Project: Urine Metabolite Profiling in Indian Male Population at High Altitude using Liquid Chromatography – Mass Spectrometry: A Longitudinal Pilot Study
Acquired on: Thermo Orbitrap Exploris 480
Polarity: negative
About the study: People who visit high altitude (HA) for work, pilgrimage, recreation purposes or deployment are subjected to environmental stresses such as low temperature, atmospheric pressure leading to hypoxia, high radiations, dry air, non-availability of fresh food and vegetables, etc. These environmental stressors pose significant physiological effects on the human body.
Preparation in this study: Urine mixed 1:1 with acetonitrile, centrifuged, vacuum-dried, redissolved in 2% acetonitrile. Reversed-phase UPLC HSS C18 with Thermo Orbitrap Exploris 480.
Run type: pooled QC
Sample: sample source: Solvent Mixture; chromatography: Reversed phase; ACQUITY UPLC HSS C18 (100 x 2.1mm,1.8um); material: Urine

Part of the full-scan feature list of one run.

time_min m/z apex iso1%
5.42 643.3059 2.7e6 -
5.42 202.0713 2.1e6 -
5.42 401.1547 2.1e6 -
5.42 280.0308 1.8e6 -
5.44 277.0013 1.0e7 -
5.44 342.1003 4.1e6 -
5.44 343.1022 3.6e6 -
5.44 231.0865 2.8e6 -
5.44 415.1594 2.7e6 -
5.44 278.9992 2.2e6 -
5.44 503.2128 2.1e6 -
5.44 292.0851 1.8e6 -
5.44 340.0529 1.7e6 -
5.45 246.9908 1.0e7 -
5.45 599.2439 9.7e6 -
5.45 257.1021 7.1e6 -
5.45 353.0865 5.4e6 -
5.45 247.0272 5.2e6 -
5.45 377.0897 4.9e6 20
5.45 231.0324 4.9e6 -
5.45 191.0343 4.9e6 -
5.45 210.0764 2.1e6 -
5.45 209.0447 2.1e6 -
5.45 367.1019 1.8e6 -
5.45 376.1319 1.7e6 -
5.45 162.8385 1.6e6 -
5.47 218.9960 1.2e7 10
5.47 153.0189 7.7e6 -
5.47 409.1522 7.5e6 27
5.47 162.0225 7.0e6 -
5.47 119.0347 5.4e6 -
5.47 287.1490 4.2e6 -
5.47 341.1228 3.1e6 -
5.47 252.9837 2.9e6 -
5.47 301.0853 2.8e6 -
5.47 675.1575 2.2e6 -
5.47 677.1738 2.1e6 -
5.47 170.0817 1.9e6 -
5.47 158.0817 1.7e6 -
5.49 302.1235 5.4e6 -
5.49 421.1631 5.1e6 -
5.49 335.1336 4.9e6 16
5.49 561.1374 4.1e6 -
5.49 173.0813 4.0e6 -
5.49 282.0795 4.0e6 -
5.49 161.0238 3.9e6 -
5.49 329.0866 3.5e6 -
5.49 187.0969 2.9e6 -
5.49 178.0265 2.6e6 -
5.49 316.1754 2.4e6 -
5.49 229.0167 2.4e6 -
5.49 344.1813 2.3e6 -
5.49 337.0553 2.1e6 -
5.50 287.1238 1.2e7 14
5.50 269.1134 9.9e6 11
5.50 383.0969 9.0e6 22
5.50 134.0608 8.6e6 -
5.50 222.0400 5.1e6 -
5.50 382.0764 4.1e6 -
5.50 165.0551 3.7e6 -
5.50 220.0607 2.9e6 -
5.50 183.0292 2.4e6 -
5.50 471.1491 2.0e6 -
5.50 500.1324 1.9e6 -
5.50 713.2279 1.6e6 -
5.52 179.0707 1.0e7 17
5.52 673.1786 7.5e6 34
5.52 113.0242 6.6e6 -
5.52 725.1911 5.8e6 29
5.52 269.0657 5.3e6 -
5.52 655.1860 5.3e6 -
5.52 568.1111 4.8e6 -
5.52 457.1131 4.6e6 -
5.52 619.2122 3.7e6 -
5.52 391.0786 2.6e6 -
5.52 244.1546 1.9e6 -
5.52 366.1215 1.8e6 -
5.52 601.1213 1.8e6 -
5.52 405.2114 1.6e6 -
5.52 617.1157 1.6e6 -
5.54 157.0501 1.4e7 -
5.54 755.2742 7.5e6 -
5.54 194.0452 6.9e6 -
5.54 727.2069 6.2e6 -
5.54 379.1595 6.1e6 23
5.54 715.2430 5.7e6 26
5.54 230.9960 5.6e6 -
5.54 294.1007 5.4e6 -
5.54 113.0606 5.3e6 -
5.54 248.0953 5.0e6 -
5.54 359.0971 4.5e6 -
5.54 249.0065 4.1e6 -
5.54 435.1397 3.9e6 -
5.54 645.1837 3.6e6 44
5.54 559.1107 3.5e6 -
5.54 244.0276 3.0e6 -
5.54 327.0709 2.9e6 -
5.54 333.0637 2.8e6 -
5.54 281.0591 2.4e6 -
5.54 262.0745 2.1e6 -
5.54 285.1696 1.9e6 -
5.54 757.2530 1.8e6 -
5.54 695.1797 1.7e6 -
5.54 150.0556 1.7e6 -
5.54 587.1058 1.6e6 -
5.55 339.0708 6.4e6 -
5.55 612.1734 4.7e6 37
5.55 575.1057 4.7e6 -
5.55 195.0656 4.1e6 -
5.55 202.0537 3.6e6 -
5.55 633.1836 3.2e6 -
5.55 247.0637 3.1e6 -
5.55 222.0798 2.6e6 -
5.55 649.1787 1.8e6 -
5.55 163.0395 1.8e6 -
5.55 177.0551 1.7e6 -
5.57 357.0814 1.0e7 -
5.57 123.0449 8.7e6 -
5.57 403.1958 6.6e6 20
5.57 799.3367 5.2e6 -
5.57 605.1526 3.8e6 26
5.57 127.0761 3.1e6 -
5.57 282.9578 2.4e6 -
5.57 109.0657 1.9e6 -
5.57 407.0097 1.8e6 -
5.57 579.1371 1.6e6 -
5.59 607.1683 8.8e6 27
5.59 573.0900 7.1e6 -
5.59 342.1545 6.4e6 -
5.59 326.0871 6.4e6 -
5.59 204.0008 6.0e6 -
5.59 491.1322 4.9e6 -
5.59 563.1420 4.5e6 31
5.59 329.0867 3.9e6 -
5.59 553.1213 3.0e6 -
5.59 428.9914 2.8e6 -
5.59 289.1646 2.7e6 -
5.59 535.1802 2.2e6 -
5.59 289.1283 1.8e6 -
5.59 739.1888 1.6e6 -
5.60 363.1184 7.8e6 -
5.60 239.0916 4.1e6 -
5.60 372.1836 2.6e6 -
5.60 565.1578 1.8e6 -
5.60 387.1282 1.7e6 -
5.62 401.1074 1.4e7 16
5.62 261.1334 9.4e6 12
5.62 371.1333 8.0e6 23
5.62 647.1994 6.6e6 -
5.62 454.0798 5.9e6 -
5.62 206.0814 3.1e6 -
5.62 362.1525 2.5e6 -
5.62 717.2590 2.3e6 -
5.62 256.9752 1.9e6 -
5.62 290.1058 1.8e6 -
5.62 305.0690 1.8e6 -
5.64 275.0221 1.0e7 -
5.64 711.2118 7.0e6 -
5.64 286.0016 6.3e6 10
5.64 241.1073 6.1e6 16
5.64 589.1212 4.2e6 -
5.64 339.1071 3.7e6 -
5.64 336.1475 3.0e6 -
5.64 311.0762 2.9e6 -
5.64 284.1494 2.2e6 -
5.64 100.0038 2.1e6 -
5.64 759.2692 1.9e6 -
5.64 242.1024 1.9e6 -
5.65 215.0917 1.3e7 -
5.65 397.1125 9.5e6 24
5.65 228.0869 5.0e6 -
5.65 304.0849 4.5e6 -
5.65 261.0428 4.0e6 -
5.65 369.0271 3.0e6 -
5.65 605.1891 2.9e6 -
5.65 305.1054 2.7e6 -
5.65 344.1813 2.5e6 -
5.65 416.1368 2.1e6 -
5.65 135.0295 1.8e6 -
5.67 243.1341 1.0e7 -
5.67 315.1551 7.5e6 -
5.67 320.1162 6.5e6 -
5.67 333.1180 6.5e6 18
5.67 459.1256 6.0e6 -
5.67 365.1803 4.2e6 22
5.67 195.0656 3.4e6 -
5.67 461.2011 3.3e6 25
5.67 261.1235 2.7e6 -
5.67 327.1549 2.4e6 -
5.67 269.1384 2.2e6 -
5.67 175.0969 2.1e6 -
5.67 584.1060 1.8e6 -
5.69 581.1525 8.0e6 27
5.69 242.0119 4.0e6 -
5.69 325.0918 3.9e6 -
5.69 162.0224 3.7e6 -
5.69 243.0323 3.5e6 -
5.69 521.1857 2.8e6 -
5.69 455.1541 2.7e6 -
5.69 439.1360 2.6e6 -
